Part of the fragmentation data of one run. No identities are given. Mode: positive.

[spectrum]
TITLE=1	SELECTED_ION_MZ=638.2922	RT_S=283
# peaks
638.292 <237>
508.256 <21>
507.255 <44>
473.215 <39>
411.207 <43>
410.203 <147>
377.167 <88>
376.164 <362>
358.154 <71>
328.164 <29>
264.139 <173>
263.136 <1000>
245.124 <92>
230.099 <22>
229.097 <165>
217.131 <118>
201.102 <141>
181.095 <53>
120.079 <175>
104.052 <94>
70.065 <34>

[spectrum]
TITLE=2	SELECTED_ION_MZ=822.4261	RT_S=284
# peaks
762.421 <92>
761.922 <147>
761.422 <197>
733.411 <84>
732.908 <105>
680.330 <99>
645.361 <93>
630.317 <75>
599.302 <72>
598.802 <137>
568.284 <86>
567.283 <151>
530.333 <156>
464.746 <163>
405.207 <148>
389.177 <95>
379.194 <77>
367.229 <90>
351.198 <111>
310.209 <75>
292.125 <345>
277.153 <149>
268.161 <161>
264.133 <124>
249.157 <161>
242.146 <75>
226.116 <144>
211.141 <114>
183.146 <152>
181.095 <235>
155.079 <115>
137.077 <103>
136.074 <1000>
129.100 <134>
120.079 <72>
86.096 <109>

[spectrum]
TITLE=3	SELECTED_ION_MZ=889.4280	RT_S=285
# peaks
875.410 <168>
874.914 <237>
874.412 <319>
825.383 <169>
781.300 <241>
678.301 <128>
677.804 <239>
677.303 <318>
673.329 <190>
641.362 <281>
640.357 <1000>
572.737 <181>
572.234 <278>
526.264 <315>
509.265 <183>
491.255 <365>
410.199 <468>
395.224 <258>
394.201 <148>
393.191 <218>
392.187 <886>
382.202 <164>
377.214 <134>
323.167 <621>
313.146 <139>
296.156 <204>
295.173 <151>
295.136 <259>
278.145 <166>
231.167 <172>
226.116 <233>
212.137 <163>
187.105 <199>
159.111 <262>
136.073 <244>
120.079 <310>

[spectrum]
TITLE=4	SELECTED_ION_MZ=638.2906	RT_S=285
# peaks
638.292 <208>
574.304 <36>
573.803 <50>
549.976 <37>
549.639 <28>
520.306 <28>
508.253 <26>
507.254 <59>
473.216 <33>
410.204 <104>
378.172 <34>
377.167 <72>
376.164 <373>
359.155 <37>
358.154 <86>
328.161 <33>
264.139 <93>
263.136 <1000>
245.128 <138>
229.099 <192>
227.096 <50>
226.116 <44>
217.130 <163>
213.121 <51>
201.103 <170>
199.104 <25>
183.146 <33>
181.094 <38>
136.074 <70>
129.101 <53>
120.079 <169>
110.070 <30>
104.052 <91>
86.095 <37>
84.043 <29>
70.065 <55>

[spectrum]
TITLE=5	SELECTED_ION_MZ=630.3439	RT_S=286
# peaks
607.313 <50>
572.265 <24>
571.265 <41>
494.225 <47>
466.234 <21>
461.275 <32>
458.177 <89>
376.190 <20>
366.198 <21>
365.188 <28>
364.233 <42>
361.188 <25>
360.187 <129>
357.168 <34>
344.140 <66>
343.153 <20>
263.133 <68>
251.143 <47>
244.084 <37>
230.155 <140>
229.152 <1000>
223.149 <36>
216.096 <26>
215.098 <97>
211.140 <26>
188.106 <24>
187.105 <280>
183.146 <61>
159.091 <36>
136.076 <47>
129.099 <26>
110.069 <102>
86.096 <44>
70.066 <83>

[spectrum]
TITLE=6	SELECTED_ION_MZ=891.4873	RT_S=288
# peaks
891.489 <1000>
874.910 <247>
874.409 <208>
730.367 <173>
682.413 <166>
681.910 <275>
681.408 <345>
677.802 <216>
677.305 <306>
673.330 <167>
641.360 <199>
640.357 <667>
572.735 <164>
572.233 <202>
526.263 <210>
491.254 <220>
422.170 <178>
421.166 <710>
410.199 <386>
395.222 <217>
393.188 <164>
392.188 <565>
367.229 <181>
342.234 <399>
323.167 <402>
295.135 <187>
292.125 <992>
275.099 <156>
211.142 <227>
197.126 <226>
187.106 <173>
183.147 <182>
181.095 <344>
169.132 <255>
136.074 <635>
120.080 <239>

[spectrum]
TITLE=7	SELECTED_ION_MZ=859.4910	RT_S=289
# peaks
859.491 <1000>
851.488 <217>
850.987 <357>
850.487 <342>
801.455 <145>
800.952 <134>
744.912 <140>
744.412 <151>
731.946 <211>
731.445 <369>
730.943 <449>
672.904 <122>
672.404 <139>
616.363 <239>
615.863 <295>
567.305 <201>
559.322 <172>
510.797 <161>
454.224 <186>
441.301 <293>
437.198 <299>
436.214 <139>
409.203 <193>
355.157 <159>
338.130 <191>
310.208 <197>
258.105 <630>
240.095 <242>
231.167 <284>
230.110 <512>
213.085 <118>
212.100 <165>
211.142 <193>
197.126 <368>
183.147 <151>
169.131 <467>

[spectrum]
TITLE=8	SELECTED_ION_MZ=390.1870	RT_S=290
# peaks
390.187 <227>
334.125 <25>
323.128 <98>
322.125 <503>
198.125 <148>
194.072 <89>
193.069 <1000>
192.061 <158>
191.053 <52>
165.074 <50>
163.059 <32>
162.027 <44>
130.063 <62>

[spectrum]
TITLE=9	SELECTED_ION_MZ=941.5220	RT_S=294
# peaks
941.522 <943>
883.482 <88>
882.982 <144>
882.483 <156>
826.441 <169>
825.943 <171>
795.462 <97>
787.385 <96>
731.945 <89>
731.443 <181>
731.373 <95>
730.941 <208>
730.365 <214>
617.283 <139>
616.361 <88>
615.863 <138>
442.305 <83>
441.300 <279>
422.169 <160>
421.166 <692>
326.166 <97>
324.225 <103>
310.208 <135>
293.127 <154>
292.125 <1000>
275.099 <148>
264.130 <106>
258.106 <156>
231.167 <174>
211.141 <198>
197.126 <175>
183.147 <165>
181.094 <343>
169.131 <188>
136.074 <725>
86.095 <92>

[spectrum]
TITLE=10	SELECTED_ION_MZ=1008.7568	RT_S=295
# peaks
1008.754 <304>
965.001 <441>
964.499 <699>
963.995 <735>
914.441 <261>
882.964 <447>
882.467 <501>
819.440 <414>
818.940 <588>
818.438 <740>
795.352 <262>
794.378 <299>
793.872 <433>
790.431 <367>
789.931 <453>
632.299 <293>
630.308 <267>
521.770 <319>
485.231 <456>
405.205 <498>
389.177 <331>
341.176 <448>
339.163 <314>
292.125 <560>
277.148 <333>
268.161 <266>
264.130 <300>
249.156 <336>
243.133 <274>
243.106 <414>
226.114 <581>
215.136 <641>
211.140 <264>
197.125 <295>
183.146 <287>
136.074 <1000>

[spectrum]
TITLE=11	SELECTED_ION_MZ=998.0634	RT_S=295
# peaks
998.063 <1000>
940.027 <67>
939.523 <110>
939.022 <98>
900.471 <65>
883.485 <76>
882.983 <125>
882.480 <136>
859.489 <53>
844.451 <63>
843.448 <141>
731.945 <50>
731.441 <107>
730.941 <135>
730.366 <102>
615.861 <56>
535.250 <109>
534.248 <426>
506.254 <71>
442.302 <49>
441.300 <217>
421.165 <97>
406.210 <96>
405.207 <397>
324.224 <57>
292.125 <86>
277.151 <132>
258.105 <262>
249.156 <177>
231.166 <74>
230.110 <62>
211.141 <88>
197.126 <52>
169.131 <50>
136.074 <100>
101.070 <96>

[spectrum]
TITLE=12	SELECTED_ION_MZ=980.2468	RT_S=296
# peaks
980.248 <260>
964.016 <259>
963.515 <317>
929.489 <249>
928.484 <505>
907.475 <582>
906.976 <482>
825.945 <294>
825.447 <284>
794.376 <235>
793.873 <243>
761.919 <433>
761.418 <496>
632.297 <244>
530.332 <240>
485.229 <319>
467.221 <228>
465.247 <229>
464.745 <326>
405.206 <395>
389.177 <300>
357.172 <217>
339.160 <228>
292.125 <440>
277.149 <260>
249.156 <252>
243.131 <264>
243.106 <369>
242.147 <217>
226.116 <433>
215.135 <650>
197.125 <242>
183.146 <218>
136.073 <1000>
129.100 <260>
120.079 <270>

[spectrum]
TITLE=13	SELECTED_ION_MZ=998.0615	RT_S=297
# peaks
998.062 <1000>
940.026 <70>
939.522 <118>
939.022 <119>
900.468 <75>
883.484 <88>
882.982 <142>
882.480 <151>
844.449 <70>
843.449 <147>
731.944 <61>
731.441 <120>
730.940 <161>
730.364 <133>
615.861 <78>
535.250 <127>
534.247 <512>
506.251 <92>
442.302 <68>
441.299 <246>
421.165 <143>
406.210 <121>
405.207 <476>
324.223 <76>
310.207 <66>
292.125 <114>
277.150 <183>
258.104 <322>
249.156 <249>
231.166 <102>
230.110 <81>
211.141 <114>
197.125 <76>
169.131 <79>
136.073 <134>
101.069 <127>

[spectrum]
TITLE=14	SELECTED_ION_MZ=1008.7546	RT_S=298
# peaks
1008.757 <343>
1005.573 <180>
1005.077 <137>
964.017 <165>
963.515 <192>
929.489 <151>
928.485 <398>
907.983 <159>
907.469 <318>
906.978 <249>
825.943 <141>
761.919 <225>
761.419 <256>
746.333 <186>
732.906 <172>
599.270 <222>
530.332 <171>
405.207 <272>
389.177 <218>
357.171 <546>
341.175 <350>
292.125 <320>
249.156 <193>
245.092 <136>
244.125 <148>
244.089 <1000>
243.105 <161>
242.146 <149>
226.113 <310>
216.095 <387>
211.143 <155>
183.147 <239>
155.079 <164>
136.073 <705>
129.100 <222>
120.078 <224>

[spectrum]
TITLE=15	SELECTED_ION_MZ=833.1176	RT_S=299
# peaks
768.391 <327>
767.389 <756>
750.365 <212>
699.377 <261>
698.374 <704>
654.311 <152>
639.343 <167>
638.337 <445>
584.316 <339>
583.312 <1000>
555.317 <181>
537.292 <236>
472.284 <209>
456.260 <171>
455.257 <679>
454.242 <167>
453.237 <608>
427.262 <284>
425.250 <191>
409.236 <162>
395.258 <155>
342.175 <647>
340.156 <458>
315.161 <353>
297.150 <234>
296.191 <248>
245.124 <161>
242.145 <232>
227.098 <435>
226.114 <633>
202.078 <170>
197.124 <222>
136.073 <203>
120.078 <220>
116.069 <414>
86.095 <177>

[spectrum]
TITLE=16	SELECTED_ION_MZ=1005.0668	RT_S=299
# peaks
1005.068 <1000>
996.579 <101>
995.585 <154>
956.528 <106>
843.450 <99>
799.467 <91>
738.435 <103>
681.905 <132>
681.406 <197>
648.329 <217>
647.328 <558>
643.366 <132>
619.335 <125>
534.245 <181>
519.283 <92>
518.288 <261>
421.165 <441>
407.258 <102>
405.206 <130>
390.233 <191>
342.232 <403>
310.207 <121>
292.123 <478>
258.104 <246>
231.165 <124>
227.171 <355>
226.115 <91>
211.140 <173>
199.178 <194>
197.125 <178>
183.145 <168>
181.094 <120>
169.131 <170>
136.073 <446>
120.078 <147>
86.095 <143>

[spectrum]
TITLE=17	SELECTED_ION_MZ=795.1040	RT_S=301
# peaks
699.375 <295>
698.374 <750>
654.348 <264>
653.348 <729>
639.342 <187>
638.337 <531>
636.334 <232>
635.340 <261>
584.313 <315>
583.311 <1000>
545.788 <232>
540.267 <232>
537.290 <243>
486.263 <174>
472.281 <218>
456.258 <206>
455.255 <716>
454.239 <202>
453.237 <814>
427.261 <279>
425.243 <322>
395.258 <206>
342.174 <736>
340.155 <771>
296.191 <309>
245.125 <237>
242.144 <212>
227.099 <548>
226.114 <770>
197.125 <243>
173.126 <255>
169.131 <189>
136.074 <175>
120.079 <225>
116.068 <652>
101.069 <256>

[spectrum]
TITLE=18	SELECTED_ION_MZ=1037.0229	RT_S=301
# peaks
992.483 <312>
991.988 <312>
991.478 <237>
647.329 <214>
641.354 <366>
640.352 <974>
526.259 <346>
491.251 <444>
410.194 <610>
405.210 <241>
395.221 <479>
392.185 <1000>
367.228 <297>
357.169 <544>
341.174 <298>
328.159 <263>
323.165 <636>
296.152 <299>
292.123 <331>
278.145 <230>
231.166 <283>
228.130 <385>
226.153 <284>
226.114 <321>
217.129 <287>
212.135 <245>
211.142 <297>
187.141 <228>
187.105 <271>
183.147 <356>
181.093 <214>
169.132 <385>
136.073 <608>
129.100 <309>
120.079 <845>
86.095 <355>

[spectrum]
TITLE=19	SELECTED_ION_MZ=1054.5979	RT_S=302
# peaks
1054.599 <1000>
996.560 <66>
996.060 <97>
995.558 <93>
957.528 <59>
956.525 <114>
941.517 <59>
941.016 <65>
940.021 <70>
939.518 <123>
939.017 <115>
898.533 <52>
843.443 <88>
731.439 <61>
730.937 <74>
648.329 <154>
647.326 <460>
619.332 <90>
534.245 <126>
519.287 <50>
518.286 <163>
442.301 <50>
441.298 <199>
421.163 <216>
407.257 <65>
405.205 <62>
390.231 <111>
324.222 <50>
292.123 <230>
258.103 <106>
231.165 <64>
227.171 <222>
211.140 <68>
199.176 <122>
181.093 <52>
136.073 <169>

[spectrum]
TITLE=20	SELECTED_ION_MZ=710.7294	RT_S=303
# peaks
648.330 <143>
647.327 <442>
534.247 <173>
518.291 <224>
422.166 <98>
421.163 <489>
407.256 <141>
405.207 <200>
390.232 <198>
293.127 <133>
292.123 <701>
258.102 <310>
249.155 <123>
232.167 <109>
231.166 <893>
228.174 <121>
227.171 <777>
211.139 <196>
200.182 <117>
199.177 <953>
197.125 <150>
183.145 <285>
181.093 <301>
169.130 <233>
136.073 <1000>
118.084 <164>
86.095 <912>
70.064 <220>

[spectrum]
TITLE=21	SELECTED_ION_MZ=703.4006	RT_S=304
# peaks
683.380 <189>
654.356 <123>
648.329 <197>
647.327 <504>
619.331 <100>
534.244 <189>
519.286 <110>
518.289 <202>
510.792 <121>
441.301 <104>
422.166 <118>
421.162 <527>
407.256 <163>
405.204 <157>
390.229 <224>
310.206 <102>
293.124 <147>
292.123 <828>
258.103 <393>
249.154 <125>
232.167 <120>
231.166 <918>
230.109 <129>
228.173 <120>
227.170 <886>
211.140 <237>
200.180 <118>
199.176 <806>
197.124 <183>
183.145 <281>
181.094 <353>
169.131 <267>
136.073 <1000>
118.084 <195>
86.095 <775>
70.064 <232>

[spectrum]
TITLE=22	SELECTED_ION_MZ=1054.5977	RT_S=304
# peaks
1054.597 <1000>
996.562 <65>
996.059 <106>
995.558 <93>
957.527 <72>
956.525 <125>
941.517 <70>
941.014 <72>
940.022 <68>
939.517 <131>
939.017 <113>
898.531 <64>
843.442 <89>
731.439 <81>
730.936 <116>
648.329 <202>
647.326 <546>
619.332 <105>
534.245 <154>
518.287 <214>
442.301 <66>
441.298 <257>
422.165 <66>
421.163 <277>
407.257 <77>
405.205 <91>
390.231 <156>
324.222 <72>
292.123 <330>
258.103 <136>
231.165 <108>
227.171 <271>
211.140 <92>
199.177 <145>
181.094 <77>
136.073 <232>

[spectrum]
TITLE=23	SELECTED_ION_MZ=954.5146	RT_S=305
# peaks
884.908 <345>
884.406 <302>
819.391 <269>
818.886 <219>
769.353 <216>
760.848 <191>
698.372 <602>
679.359 <197>
640.350 <264>
638.334 <300>
621.782 <240>
584.312 <346>
583.310 <1000>
526.257 <238>
516.718 <238>
455.255 <421>
410.197 <302>
395.221 <307>
392.184 <389>
342.175 <406>
323.163 <285>
296.187 <241>
296.155 <322>
278.144 <290>
234.102 <253>
231.165 <273>
227.098 <394>
226.113 <492>
211.139 <234>
197.124 <320>
169.129 <322>
136.072 <374>
129.099 <213>
120.078 <685>
101.069 <221>
86.095 <277>

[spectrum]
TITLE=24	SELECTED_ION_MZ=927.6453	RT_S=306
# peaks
864.439 <275>
847.421 <368>
846.418 <625>
815.405 <230>
814.906 <293>
733.879 <273>
733.375 <296>
715.865 <438>
715.365 <874>
714.866 <1000>
638.335 <448>
583.310 <519>
527.267 <257>
494.264 <232>
455.255 <376>
453.235 <561>
423.713 <327>
395.219 <238>
365.206 <369>
342.173 <334>
340.154 <593>
337.217 <365>
299.128 <274>
296.190 <433>
281.117 <233>
245.123 <324>
234.140 <253>
226.113 <341>
217.128 <239>
212.099 <237>
197.125 <404>
183.145 <285>
169.130 <342>
136.072 <391>
120.078 <526>
86.095 <291>

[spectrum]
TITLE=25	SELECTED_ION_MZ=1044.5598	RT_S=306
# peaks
1034.023 <39>
960.490 <39>
906.125 <33>
905.791 <49>
905.455 <65>
905.118 <42>
731.435 <54>
730.937 <66>
727.379 <32>
673.322 <35>
640.997 <46>
640.661 <42>
623.373 <58>
617.316 <33>
526.257 <70>
524.308 <41>
488.238 <58>
441.298 <53>
421.163 <42>
395.220 <52>
367.227 <47>
343.180 <35>
342.177 <199>
341.174 <1000>
310.205 <34>
292.122 <35>
245.126 <42>
244.123 <240>
231.165 <58>
215.134 <33>
211.140 <34>
197.125 <53>
169.131 <56>
136.072 <53>
120.078 <103>
86.095 <48>

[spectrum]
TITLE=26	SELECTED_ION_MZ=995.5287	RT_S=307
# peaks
993.505 <336>
993.006 <610>
992.504 <522>
936.964 <296>
936.464 <537>
935.959 <433>
862.933 <337>
862.429 <410>
840.419 <409>
840.083 <505>
839.752 <350>
731.438 <494>
730.935 <586>
662.337 <324>
616.360 <300>
615.853 <421>
575.291 <305>
441.296 <692>
427.256 <571>
421.162 <437>
410.235 <368>
372.215 <306>
328.190 <500>
310.204 <301>
292.121 <494>
258.102 <463>
240.129 <357>
239.145 <292>
231.165 <1000>
211.140 <408>
197.125 <584>
183.146 <359>
169.130 <668>
136.073 <892>
120.078 <579>
86.095 <395>

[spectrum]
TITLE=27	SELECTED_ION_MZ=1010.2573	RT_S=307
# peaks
909.457 <99>
909.120 <110>
908.786 <91>
822.396 <78>
821.396 <178>
787.413 <92>
708.314 <166>
673.322 <152>
641.356 <375>
640.352 <1000>
543.299 <151>
526.260 <195>
509.260 <125>
492.254 <83>
491.250 <332>
458.179 <81>
411.197 <100>
410.194 <395>
395.219 <205>
394.196 <80>
393.185 <146>
392.184 <695>
382.200 <81>
323.165 <406>
313.143 <86>
296.154 <129>
295.169 <108>
295.133 <162>
278.143 <114>
231.166 <107>
226.113 <98>
212.134 <122>
195.108 <79>
187.103 <128>
159.110 <91>
120.078 <191>

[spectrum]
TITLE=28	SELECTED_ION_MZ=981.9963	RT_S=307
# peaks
922.443 <102>
780.033 <73>
708.326 <97>
678.718 <78>
678.377 <103>
674.329 <111>
673.834 <99>
633.294 <105>
607.305 <72>
601.321 <92>
552.362 <80>
395.222 <77>
392.183 <82>
389.179 <124>
372.216 <129>
343.234 <175>
342.231 <1000>
284.153 <78>
251.144 <72>
245.181 <136>
245.123 <100>
226.115 <95>
217.129 <97>
216.093 <78>
215.134 <115>
212.140 <69>
211.139 <468>
197.124 <88>
187.141 <126>
183.145 <363>
136.074 <69>
129.100 <97>
120.077 <138>
110.069 <83>
86.095 <158>
70.064 <86>

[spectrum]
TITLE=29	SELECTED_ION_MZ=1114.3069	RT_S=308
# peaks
1114.310 <322>
1084.536 <267>
1084.206 <275>
1083.870 <229>
1055.547 <407>
1022.472 <212>
909.122 <235>
821.395 <229>
730.936 <227>
727.381 <373>
715.363 <220>
691.362 <245>
673.324 <338>
640.348 <268>
622.341 <339>
527.267 <279>
526.257 <384>
509.261 <387>
492.250 <210>
491.248 <647>
434.214 <241>
410.195 <655>
395.218 <376>
393.188 <208>
392.183 <1000>
367.225 <218>
323.164 <629>
296.151 <228>
295.134 <296>
234.103 <710>
226.113 <255>
183.145 <243>
147.072 <259>
136.072 <282>
120.078 <547>
86.095 <244>

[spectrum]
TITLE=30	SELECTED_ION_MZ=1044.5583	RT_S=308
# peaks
698.369 <24>
674.326 <21>
673.317 <45>
645.328 <21>
640.996 <21>
583.310 <34>
526.258 <67>
488.238 <52>
395.220 <57>
377.210 <31>
367.224 <33>
343.178 <39>
342.177 <201>
341.174 <1000>
310.206 <34>
296.154 <44>
278.144 <30>
245.126 <42>
244.123 <253>
231.164 <22>
215.134 <36>
197.123 <40>
187.141 <38>
183.146 <21>
169.130 <29>
147.073 <36>
136.074 <27>
120.078 <79>
86.095 <32>

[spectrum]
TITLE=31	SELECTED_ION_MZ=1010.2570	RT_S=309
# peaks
909.457 <135>
909.118 <136>
822.396 <90>
821.397 <206>
708.316 <146>
674.326 <80>
673.323 <134>
641.355 <347>
640.351 <1000>
543.302 <116>
526.256 <165>
509.259 <118>
492.255 <107>
491.251 <326>
458.182 <90>
411.200 <89>
410.195 <419>
395.219 <190>
394.198 <96>
393.188 <124>
392.183 <645>
367.226 <107>
324.167 <89>
323.164 <393>
313.144 <82>
296.154 <150>
295.168 <107>
295.134 <132>
278.144 <94>
231.165 <160>
226.115 <113>
212.135 <103>
187.104 <200>
183.145 <80>
159.109 <115>
120.078 <299>

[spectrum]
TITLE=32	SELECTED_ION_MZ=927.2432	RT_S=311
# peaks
736.424 <176>
699.375 <294>
698.372 <689>
639.337 <149>
638.338 <499>
620.329 <208>
584.315 <283>
583.313 <920>
555.320 <185>
537.290 <237>
472.284 <197>
463.247 <216>
456.257 <185>
455.257 <649>
453.234 <169>
427.263 <364>
409.238 <205>
395.253 <209>
391.226 <169>
342.174 <571>
340.154 <311>
308.191 <234>
300.186 <1000>
296.191 <339>
245.125 <238>
242.144 <183>
227.100 <317>
226.113 <466>
217.130 <259>
201.119 <797>
197.125 <400>
195.110 <203>
173.125 <351>
120.079 <288>
116.068 <479>
86.095 <174>

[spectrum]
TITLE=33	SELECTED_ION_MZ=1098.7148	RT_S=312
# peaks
911.433 <95>
787.420 <89>
674.332 <172>
673.830 <183>
673.322 <168>
642.357 <99>
641.357 <320>
640.353 <1000>
633.294 <135>
543.303 <136>
526.260 <174>
509.263 <108>
492.255 <102>
491.252 <289>
410.196 <378>
395.220 <178>
394.198 <83>
393.186 <144>
392.186 <610>
389.179 <170>
382.202 <81>
367.226 <84>
323.165 <396>
313.143 <80>
296.155 <116>
295.171 <94>
295.134 <144>
278.144 <87>
245.124 <120>
231.165 <113>
226.115 <104>
217.131 <79>
212.136 <97>
187.105 <114>
159.110 <128>
120.078 <257>

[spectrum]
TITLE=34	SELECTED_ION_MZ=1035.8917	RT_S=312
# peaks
1033.591 <278>
1032.590 <461>
933.524 <180>
924.487 <139>
923.478 <258>
699.377 <456>
698.373 <1000>
688.857 <175>
688.358 <247>
639.338 <143>
638.339 <428>
632.319 <115>
631.817 <217>
584.314 <298>
583.313 <969>
555.317 <112>
537.293 <133>
512.275 <109>
472.282 <163>
455.256 <442>
427.263 <119>
409.239 <159>
395.256 <103>
392.184 <109>
342.175 <342>
341.174 <128>
340.155 <261>
308.190 <151>
296.189 <129>
245.124 <115>
244.125 <222>
227.099 <276>
226.115 <316>
197.125 <152>
120.078 <119>
116.068 <166>

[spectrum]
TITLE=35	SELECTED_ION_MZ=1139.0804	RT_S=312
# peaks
728.385 <190>
727.386 <555>
673.326 <212>
641.355 <322>
640.352 <1000>
622.342 <189>
526.260 <223>
509.262 <299>
492.253 <143>
491.252 <621>
481.269 <164>
463.258 <134>
411.200 <166>
410.195 <562>
395.221 <202>
394.198 <136>
393.185 <149>
392.185 <866>
382.204 <103>
367.228 <95>
324.169 <99>
323.165 <598>
310.205 <100>
302.165 <144>
296.150 <114>
295.172 <141>
295.136 <167>
284.156 <95>
219.131 <166>
215.134 <159>
212.136 <139>
201.119 <152>
187.140 <111>
187.104 <136>
173.124 <234>
120.078 <220>

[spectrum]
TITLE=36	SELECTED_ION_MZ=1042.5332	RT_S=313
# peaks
1033.590 <284>
1032.591 <565>
933.518 <197>
924.483 <176>
923.478 <244>
876.972 <156>
834.450 <147>
699.376 <355>
698.374 <835>
688.862 <234>
688.357 <283>
682.375 <165>
639.342 <144>
638.338 <489>
631.816 <196>
584.316 <345>
583.311 <1000>
537.293 <157>
475.213 <335>
472.281 <173>
455.256 <502>
453.235 <165>
409.236 <208>
395.259 <157>
360.186 <461>
342.174 <444>
341.175 <969>
340.155 <505>
308.189 <146>
296.191 <196>
245.125 <148>
244.125 <423>
227.098 <466>
226.114 <406>
120.079 <183>
86.095 <156>

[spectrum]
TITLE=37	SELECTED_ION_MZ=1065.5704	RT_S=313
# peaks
1065.570 <484>
1022.521 <246>
1022.019 <228>
940.449 <192>
868.422 <392>
867.922 <642>
867.421 <670>
803.400 <192>
802.898 <215>
738.873 <180>
731.942 <197>
731.440 <404>
730.937 <439>
658.344 <185>
657.842 <386>
657.342 <485>
615.860 <237>
601.801 <232>
601.303 <568>
600.802 <837>
545.261 <238>
544.763 <436>
544.259 <697>
531.225 <209>
471.229 <471>
470.729 <1000>
441.299 <561>
435.212 <342>
421.164 <297>
292.123 <279>
231.166 <440>
197.125 <235>
169.130 <241>
136.072 <350>
120.078 <256>
86.095 <213>

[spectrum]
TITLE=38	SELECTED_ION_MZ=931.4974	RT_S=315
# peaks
921.490 <332>
920.977 <269>
864.935 <294>
864.435 <336>
836.426 <408>
835.924 <420>
808.394 <261>
807.893 <296>
780.386 <274>
779.885 <525>
779.383 <584>
734.863 <313>
734.360 <406>
730.939 <257>
723.344 <469>
722.843 <568>
650.313 <312>
649.812 <708>
649.311 <1000>
615.860 <256>
614.293 <331>
613.791 <525>
441.299 <362>
421.165 <294>
292.124 <335>
261.119 <396>
258.103 <297>
233.124 <516>
231.166 <823>
211.141 <266>
197.125 <301>
171.110 <365>
169.131 <405>
143.115 <760>
136.073 <467>
86.095 <304>

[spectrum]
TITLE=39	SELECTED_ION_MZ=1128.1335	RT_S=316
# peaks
1128.133 <1000>
1103.593 <122>
1069.597 <99>
1032.590 <107>
1013.058 <141>
1012.552 <138>
898.534 <102>
795.396 <234>
794.395 <600>
766.398 <111>
681.312 <115>
666.356 <142>
665.350 <229>
638.342 <103>
631.334 <103>
602.327 <154>
601.324 <355>
554.321 <104>
537.294 <240>
534.246 <135>
509.303 <124>
442.302 <111>
441.299 <461>
421.162 <243>
405.205 <197>
375.240 <193>
374.237 <634>
324.221 <102>
292.125 <207>
262.158 <141>
261.156 <904>
258.104 <134>
233.161 <302>
211.141 <143>
136.073 <101>
120.077 <103>

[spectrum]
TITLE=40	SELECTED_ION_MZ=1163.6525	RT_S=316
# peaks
1163.650 <765>
1152.679 <166>
1151.672 <252>
1094.656 <127>
1048.574 <113>
1048.073 <87>
1032.591 <80>
898.535 <88>
867.437 <73>
866.436 <268>
865.431 <507>
837.436 <74>
752.347 <72>
737.391 <108>
736.390 <222>
698.373 <126>
609.332 <106>
608.335 <269>
583.315 <145>
580.340 <110>
534.248 <78>
495.248 <107>
446.275 <151>
445.273 <583>
442.301 <82>
441.300 <332>
421.164 <133>
417.278 <92>
405.205 <92>
333.195 <206>
332.191 <1000>
324.222 <86>
292.124 <113>
219.108 <392>
211.140 <96>
191.114 <84>

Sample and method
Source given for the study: food metagenome
Instrument: maXis
Method: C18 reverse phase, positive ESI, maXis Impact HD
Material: food
Extract: ethanol-water
Dataset: GFOP - Food - Plate1-26;28
Keywords: Food, Global FoodOmics, GFOP, Beverage
